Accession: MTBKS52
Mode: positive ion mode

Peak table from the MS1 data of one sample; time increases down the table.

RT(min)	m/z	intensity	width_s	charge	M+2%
3.90	600.110	3.2e1	3	-	-
3.90	564.150	3.2e1	7	-	-
3.90	422.157	3.1e1	3	-	-
3.90	343.138	2.9e1	3	-	-
3.91	620.076	1.3e1	2	-	-
3.92	1151.291	2.7e1	2	-	-
3.92	1182.223	2.5e1	2	-	-
3.92	114.975	1.1e1	6	-	-
3.93	1228.234	1.8e1	3	-	-
3.94	666.076	3.6e1	3	-	-
3.94	644.148	3.2e1	3	-	-
3.94	723.083	2.3e1	3	-	-
3.94	754.056	1.2e1	3	-	-
3.96	515.140	4.9e1	4	-	-
3.96	333.037	2.1e1	3	-	-
3.97	627.156	3.1e1	3	-	-
3.97	351.157	5.4e1	3	-	-
3.98	758.217	1.7e1	3	-	-
4.00	110.020	1.4e1	9	-	-
4.00	145.931	1.2e1	6	-	-
4.00	115.970	1.0e1	4	-	-
4.01	633.131	1.1e1	4	-	-
4.03	186.957	2.6e1	7	-	-
4.03	411.196	1.8e1	5	-	-
4.05	652.806	4.1e1	3	-	-
4.05	653.800	2.3e1	4	-	-
4.05	357.107	1.5e1	4	-	-
4.06	432.281	1.9e1	5	-	-
4.06	156.973	1.2e1	6	-	-
4.06	114.970	1.1e1	5	-	-
4.08	618.069	3.6e1	4	-	-
4.08	1151.303	1.9e1	3	-	-
4.09	111.986	1.5e1	8	-	-
4.11	436.020	4.4e1	4	-	-
4.11	1070.124	2.8e1	3	-	-
4.13	293.065	4.3e1	3	-	-
4.13	612.159	3.6e1	3	-	-
4.13	610.271	3.2e1	5	-	-
4.13	365.139	2.8e1	3	-	-
4.14	471.092	5.4e1	2	-	-
4.18	664.069	4.1e1	4	-	-
4.18	1130.305	2.7e1	2	-	-
4.19	619.068	5.7e1	2	-	-
4.19	592.104	5.1e1	3	-	-
4.19	1182.214	4.7e1	4	-	-
4.19	330.549	2.8e1	3	-	-
4.19	665.086	2.8e1	3	-	-
4.19	310.041	2.6e1	2	-	-
4.19	1747.356	2.6e1	3	-	-
4.19	1185.220	1.7e1	2	-	-
4.19	584.112	1.3e1	4	-	-
4.19	331.554	1.2e1	2	-	-
4.20	186.958	2.8e1	7	-	-
4.21	181.054	2.6e1	3	-	-
4.23	757.226	2.0e1	3	-	-
4.30	449.115	2.6e1	4	-	-
4.30	158.000	1.3e1	4	-	-
4.30	633.128	2.7e1	4	-	-
4.31	325.038	1.8e1	3	-	-
4.31	946.152	1.6e1	3	-	-
4.32	536.231	2.8e1	4	-	-
4.32	647.093	1.2e1	5	-	-
4.33	611.174	2.3e1	6	-	-
4.35	577.155	2.1e1	4	-	-
4.35	159.969	1.2e1	5	-	-
4.35	169.980	1.1e1	3	-	-
4.36	186.960	2.4e1	9	-	-
4.36	112.018	1.8e1	9	-	-
4.37	339.076	2.5e1	3	-	-
4.37	137.059	2.4e1	3	-	-
4.38	154.988	1.3e1	2	-	-
4.38	145.935	1.1e1	5	-	-
4.39	742.204	1.4e1	3	-	-
4.39	112.014	1.2e1	4	-	-
4.41	179.071	4.7e1	3	-	-
4.41	406.056	2.4e1	2	-	-
4.41	518.217	2.4e1	3	-	-
4.41	147.045	1.8e1	2	-	-
4.43	771.205	2.9e1	4	-	-
4.43	421.066	2.1e1	4	-	-
4.43	792.350	1.3e1	3	-	-
4.43	653.122	1.0e1	5	-	-
4.44	1302.262	5.9e1	2	-	-
4.44	841.124	4.6e1	3	-	-
4.44	680.087	3.4e1	4	-	-
4.44	1465.301	3.3e1	2	-	-
4.44	1435.299	1.7e1	3	-	-
4.45	840.118	2.9e1	5	-	-
4.45	786.190	2.4e1	3	-	-
4.46	579.172	3.2e1	4	-	-
4.46	593.147	1.5e1	7	-	-
4.46	112.016	1.4e1	12	-	-
4.46	433.113	1.1e1	3	-	-
4.49	141.961	4.2e1	6	-	-
4.49	186.963	2.8e1	3	-	-
4.49	114.970	1.2e1	14	-	-
4.49	155.034	1.2e1	5	-	-
4.50	113.965	4.9e1	39	-	-
4.52	611.167	2.1e1	5	-	-
4.52	111.981	1.7e1	4	-	-
4.52	339.076	1.1e1	3	-	-
4.53	801.221	4.7e1	2	-	-
4.53	536.227	1.3e1	4	-	-
4.55	332.214	1.6e1	4	-	-
4.55	115.964	1.5e1	9	-	-
4.56	186.959	3.1e1	8	-	-
4.58	423.121	1.4e1	3	-	-
4.58	565.157	1.3e1	5	-	-
4.59	171.996	1.1e1	5	-	-
4.60	110.017	1.3e1	8	-	-
4.62	111.983	2.5e1	5	-	-
4.63	112.961	1.4e1	8	-	-
4.63	611.164	1.4e1	6	-	-
4.63	158.007	1.3e1	4	-	-
4.63	347.173	5.6e1	5	-	-
4.63	581.151	3.5e1	4	-	-
4.63	145.934	1.2e1	4	-	-
4.66	233.082	1.9e1	3	-	-
4.67	358.140	5.3e1	3	-	-
4.67	323.128	3.9e1	3	-	-
4.67	316.066	3.2e1	3	-	-
4.67	669.174	3.0e1	4	-	-
4.67	317.064	2.4e1	4	-	-
4.67	559.169	1.7e1	4	-	-
4.70	596.164	1.6e1	4	-	-
4.72	112.018	1.7e1	5	-	-
4.72	158.002	1.4e1	5	-	-
4.73	141.963	3.7e1	4	-	-
4.74	464.131	5.6e1	4	-	-
4.75	141.960	4.5e1	17	-	-
4.75	448.104	1.7e1	3	-	-
4.76	451.110	1.7e1	2	-	-
4.76	287.059	1.6e1	2	-	-
4.77	655.189	3.4e1	3	-	-
4.79	479.119	4.3e1	2	-	-
4.79	577.159	3.4e1	13	-	-
4.79	158.001	1.4e1	4	-	-
4.82	111.985	1.8e1	7	-	-
4.82	110.019	1.4e1	8	-	-
4.82	154.988	1.1e1	4	-	-
4.83	114.969	1.4e1	5	-	-
4.85	857.134	2.2e1	3	-	-
4.85	154.996	1.5e1	5	-	-
4.86	678.086	3.4e1	3	-	-
4.86	833.216	3.4e1	4	-	-
4.86	828.165	2.2e1	3	-	-
4.88	177.057	4.7e1	6	-	-
4.88	147.050	3.2e1	4	-	-
4.88	798.146	2.8e1	4	-	-
4.88	1571.445	2.3e1	3	-	-
4.89	1596.354	3.4e1	4	-	-
4.89	147.044	3.2e1	4	-	-
4.89	1572.422	2.0e1	3	-	-
4.89	783.167	1.5e1	5	-	-
4.89	789.198	1.2e1	5	-	-
4.90	763.179	5.0e1	4	-	-
4.90	177.054	4.9e1	5	-	-
4.90	648.068	3.6e1	4	-	-
4.90	797.668	3.5e1	2	-	-
4.90	1563.410	2.5e1	3	-	-
4.90	813.177	2.5e1	4	2	-
4.90	786.194	1.9e1	4	-	-
4.90	797.160	1.4e1	4	-	-
4.90	414.566	1.1e1	3	-	-
4.90	779.186	1.0e1	5	-	-
4.90	770.209	3.9e1	4	-	-
4.90	413.063	2.8e1	4	-	-
4.92	596.291	3.1e1	4	-	-
4.92	625.170	2.2e1	6	-	-
4.92	626.290	2.0e1	3	-	-
4.92	112.962	1.1e1	4	-	-
4.93	385.135	4.3e1	4	-	-
4.93	509.132	4.2e1	5	-	-
4.94	141.962	3.7e1	7	-	-
4.94	463.115	2.1e1	6	-	-
4.95	186.960	3.7e1	26	-	-
4.95	145.930	1.0e1	5	-	-
4.96	273.171	2.0e1	5	-	-
4.99	579.157	2.9e1	4	-	-
4.99	567.179	2.4e1	4	-	-
4.99	111.981	2.2e1	9	-	-
4.99	355.122	1.9e1	5	-	-
5.01	139.992	1.4e1	4	-	-
5.01	700.187	1.9e1	3	-	-
5.02	169.977	1.5e1	12	-	-
5.03	671.190	4.1e1	5	1	-
5.03	110.017	1.1e1	6	-	-
5.04	141.959	3.1e1	6	-	-
5.05	569.307	2.4e1	3	-	-
5.05	100.509	1.4e1	4	-	-
5.06	493.133	1.6e1	5	-	-
5.07	596.287	2.0e1	4	-	-
5.07	539.263	4.5e1	4	-	-
5.07	110.020	1.4e1	8	-	-
5.08	141.963	3.2e1	6	-	-
5.11	130.970	5.5e1	11	-	-
5.11	112.017	1.8e1	15	-	-
5.11	145.931	1.1e1	5	-	-
5.12	347.079	4.8e1	3	-	-
5.14	595.160	3.3e1	4	-	-
